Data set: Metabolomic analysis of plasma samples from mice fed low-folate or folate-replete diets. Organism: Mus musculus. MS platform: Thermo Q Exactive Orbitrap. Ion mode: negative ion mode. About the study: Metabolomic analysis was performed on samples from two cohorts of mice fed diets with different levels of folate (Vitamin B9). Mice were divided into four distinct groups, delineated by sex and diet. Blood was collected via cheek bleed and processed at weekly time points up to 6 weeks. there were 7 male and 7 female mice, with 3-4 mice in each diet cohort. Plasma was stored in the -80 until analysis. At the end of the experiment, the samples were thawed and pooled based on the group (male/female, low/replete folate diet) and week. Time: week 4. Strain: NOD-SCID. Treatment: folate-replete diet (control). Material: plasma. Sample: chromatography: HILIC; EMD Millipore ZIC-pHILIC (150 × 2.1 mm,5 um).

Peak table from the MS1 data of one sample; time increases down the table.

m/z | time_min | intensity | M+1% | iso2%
619.053 | 2.98 | 3.3e4 | - | -
156.067 | 3.00 | 1.6e5 | - | -
134.061 | 3.00 | 1.5e5 | - | -
188.093 | 3.00 | 1.4e5 | - | -
241.083 | 3.00 | 1.1e5 | - | -
400.199 | 3.00 | 6.2e4 | - | -
301.112 | 3.00 | 6.1e4 | - | -
244.164 | 3.00 | 4.0e4 | - | -
201.114 | 3.02 | 1.6e5 | - | -
194.906 | 3.02 | 1.4e5 | - | -
337.040 | 3.02 | 9.3e4 | - | -
342.114 | 3.02 | 8.2e4 | - | -
275.096 | 3.02 | 6.8e4 | - | -
328.123 | 3.02 | 6.2e4 | - | -
277.060 | 3.02 | 5.2e4 | - | -
429.178 | 3.02 | 5.0e4 | - | -
827.409 | 3.02 | 4.3e4 | - | -
98.949 | 3.02 | 4.1e4 | - | -
337.203 | 3.02 | 4.0e4 | - | -
195.906 | 3.02 | 3.7e4 | - | -
237.150 | 3.02 | 3.5e4 | - | -
121.041 | 3.04 | 3.0e5 | - | -
244.029 | 3.04 | 1.5e5 | - | -
319.141 | 3.04 | 9.0e4 | - | -
420.142 | 3.04 | 5.0e4 | - | -
198.069 | 3.04 | 4.6e4 | - | -
619.554 | 3.04 | 3.8e4 | - | -
116.072 | 3.04 | 3.5e4 | - | -
462.247 | 3.06 | 4.9e4 | - | -
188.036 | 3.08 | 2.6e5 | 14 | -
144.046 | 3.08 | 2.1e5 | - | -
148.044 | 3.08 | 3.7e4 | - | -
227.166 | 3.10 | 5.1e4 | - | -
279.125 | 3.10 | 3.5e4 | - | -
192.982 | 3.10 | 3.4e4 | - | -
352.017 | 3.10 | 3.4e4 | - | -
283.156 | 3.12 | 1.1e5 | - | -
419.060 | 3.12 | 3.6e4 | - | -
149.028 | 3.14 | 6.4e4 | - | -
156.997 | 3.14 | 4.0e4 | - | -
